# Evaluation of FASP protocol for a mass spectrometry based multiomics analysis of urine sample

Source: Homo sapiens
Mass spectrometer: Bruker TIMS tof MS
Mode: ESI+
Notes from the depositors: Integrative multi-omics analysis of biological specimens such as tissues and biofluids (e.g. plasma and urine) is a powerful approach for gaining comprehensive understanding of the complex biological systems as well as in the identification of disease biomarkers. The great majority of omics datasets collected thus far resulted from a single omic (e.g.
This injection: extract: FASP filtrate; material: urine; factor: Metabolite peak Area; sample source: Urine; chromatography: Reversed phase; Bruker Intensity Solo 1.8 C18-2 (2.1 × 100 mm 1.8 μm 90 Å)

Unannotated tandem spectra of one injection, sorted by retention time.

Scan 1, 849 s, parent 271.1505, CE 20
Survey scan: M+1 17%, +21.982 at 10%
mz         Intensity
257.293    231
225.789    231
215.868    231
172.820    231
135.001    1000
128.891    231
98.021     231
45.033     820

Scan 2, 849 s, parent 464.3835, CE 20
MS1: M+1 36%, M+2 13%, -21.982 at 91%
mz         Intensity
464.382    1000
375.288    237
331.048    368
317.991    202
232.796    79
190.940    465
178.917    290
157.874    79
156.869    79
107.923    79

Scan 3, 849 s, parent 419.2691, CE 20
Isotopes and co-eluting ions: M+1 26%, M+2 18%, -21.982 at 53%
mz         Intensity
419.270    1000
411.279    158
402.182    102
351.062    99
350.208    113
280.926    105
237.113    110
152.999    137
151.001    164
86.094     105

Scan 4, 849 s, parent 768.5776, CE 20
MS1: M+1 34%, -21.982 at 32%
mz         Intensity
768.571    224
766.524    159
578.510    183
534.517    215
313.268    154
292.088    175
264.260    154
185.072    281
184.070    1000
124.997    386

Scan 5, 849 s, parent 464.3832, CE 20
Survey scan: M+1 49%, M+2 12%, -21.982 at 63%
mz         Intensity
464.381    1000
436.336    191
427.828    200
410.317    191
377.187    223
269.191    181
204.061    246
181.048    256
73.065     284
59.031     195

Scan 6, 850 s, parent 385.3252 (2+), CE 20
mz         Intensity
430.302    196
264.263    832
262.248    490
228.121    161
208.034    266
184.071    1000
124.998    594
93.072     189
57.068     350
41.038     336

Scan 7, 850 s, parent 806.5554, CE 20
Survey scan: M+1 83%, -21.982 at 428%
mz         Intensity
806.551    1000
804.537    365
746.884    266
626.571    240
624.562    312
184.071    922
161.128    203
146.994    219
146.982    380
127.003    203

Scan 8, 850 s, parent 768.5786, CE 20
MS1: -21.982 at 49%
mz         Intensity
768.577    526
585.487    211
503.210    263
399.067    195
286.986    179
242.846    184
240.896    189
186.074    200
184.069    1000
124.995    179

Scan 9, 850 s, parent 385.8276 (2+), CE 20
mz         Intensity
377.583    759
307.106    823
264.259    633
262.253    544
184.070    1000
167.065    583
138.133    570
131.086    468
45.031     671
43.054     722

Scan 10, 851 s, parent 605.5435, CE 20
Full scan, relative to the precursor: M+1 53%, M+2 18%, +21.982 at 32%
mz         Intensity
605.537    1000
475.762    402
422.183    312
398.360    205
373.320    312
325.234    214
245.906    322
105.064    384
67.052     812
43.902     80

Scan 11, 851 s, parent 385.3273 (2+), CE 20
mz         Intensity
264.266    990
247.239    353
184.071    1000
95.084     657
71.085     451
71.072     539
57.069     794
51.257     323
43.054     529
41.038     490

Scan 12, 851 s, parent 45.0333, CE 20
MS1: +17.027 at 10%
mz         Intensity
44.672     1000

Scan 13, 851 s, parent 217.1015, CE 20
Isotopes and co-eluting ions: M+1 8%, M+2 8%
mz         Intensity
160.082    170
111.847    170
71.914     170
70.956     1000

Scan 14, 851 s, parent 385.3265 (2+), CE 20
mz         Intensity
340.355    289
264.268    185
258.828    430
251.251    185
214.176    281
184.072    1000
72.091     563
71.084     281
67.053     289
55.193     67

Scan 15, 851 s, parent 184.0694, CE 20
mz         Intensity
107.907    153
87.044     729
51.021     1000

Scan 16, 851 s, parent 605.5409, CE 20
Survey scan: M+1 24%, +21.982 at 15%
mz         Intensity
605.540    864
525.058    763
509.285    695
494.059    559
310.124    525
262.251    661
184.071    1000
165.159    610
155.008    966
43.018     729

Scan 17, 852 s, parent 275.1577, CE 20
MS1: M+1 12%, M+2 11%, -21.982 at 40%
mz         Intensity
257.262    621
239.235    172
206.970    155
63.929     707
50.015     155
42.033     1000

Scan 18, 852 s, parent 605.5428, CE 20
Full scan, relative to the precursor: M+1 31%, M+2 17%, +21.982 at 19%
mz         Intensity
605.543    1000
524.187    365
505.182    251
479.076    176
393.264    302
382.191    189
112.865    57
104.997    57
79.068     57
71.086     283

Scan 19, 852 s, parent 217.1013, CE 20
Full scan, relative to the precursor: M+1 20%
mz         Intensity
194.799    237
152.164    237
145.856    237
134.058    763
115.916    237
115.053    1000
112.847    237
95.020     237
77.085     237

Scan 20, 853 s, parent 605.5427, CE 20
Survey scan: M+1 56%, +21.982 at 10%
mz         Intensity
605.542    1000
468.015    280
365.295    336
362.372    384
174.787    80
95.084     312
79.053     136
58.086     72
51.918     72
41.038     496

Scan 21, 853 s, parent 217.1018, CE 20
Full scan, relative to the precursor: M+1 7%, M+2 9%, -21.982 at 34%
mz         Intensity
202.969    196
179.809    196
178.831    196
65.037     1000
56.943     565

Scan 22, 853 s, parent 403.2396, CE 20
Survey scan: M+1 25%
mz         Intensity
403.241    1000
326.244    455
316.149    136
276.246    136
264.261    424
184.073    348
157.100    530
89.956     136
72.901     136

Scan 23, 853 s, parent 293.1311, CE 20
mz         Intensity
293.128    667
177.128    1000
129.985    917
117.054    396
117.017    896
105.070    542
81.069     979
81.035     854
71.086     979
51.938     771

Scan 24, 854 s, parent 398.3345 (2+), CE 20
mz         Intensity
445.310    384
264.266    330
262.249    592
184.068    296
151.092    281
124.997    364
71.085     500
57.069     490
45.033     1000
43.054     787

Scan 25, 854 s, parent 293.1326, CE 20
mz         Intensity
250.854    629
141.125    667
137.095    685
101.108    167
78.980     167
59.693     167
57.082     963
48.611     167
43.054     1000
41.038     963

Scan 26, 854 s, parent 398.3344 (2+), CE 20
mz         Intensity
318.107    184
265.263    243
264.265    243
262.248    413
184.069    869
124.995    228
61.038     374
46.036     223
45.033     1000
43.054     811

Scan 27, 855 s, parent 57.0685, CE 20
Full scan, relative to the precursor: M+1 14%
mz         Intensity
53.976     1000
46.918     1000
44.032     1000

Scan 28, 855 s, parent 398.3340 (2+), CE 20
mz         Intensity
318.103    301
262.251    149
184.070    463
165.089    155
71.085     262
57.068     337
56.048     337
45.033     1000
43.054     191
41.037     569

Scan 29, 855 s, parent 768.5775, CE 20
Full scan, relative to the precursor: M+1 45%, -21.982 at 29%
mz         Intensity
768.578    131
766.578    94
667.477    164
381.028    98
342.301    96
233.164    107
186.074    94
184.071    1000
146.978    109
123.113    96

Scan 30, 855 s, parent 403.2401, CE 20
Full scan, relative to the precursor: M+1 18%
mz         Intensity
403.239    1000
327.210    212
322.138    221
314.039    365
294.149    279
267.797    346
150.945    87
95.993     96
56.027     87
45.967     96
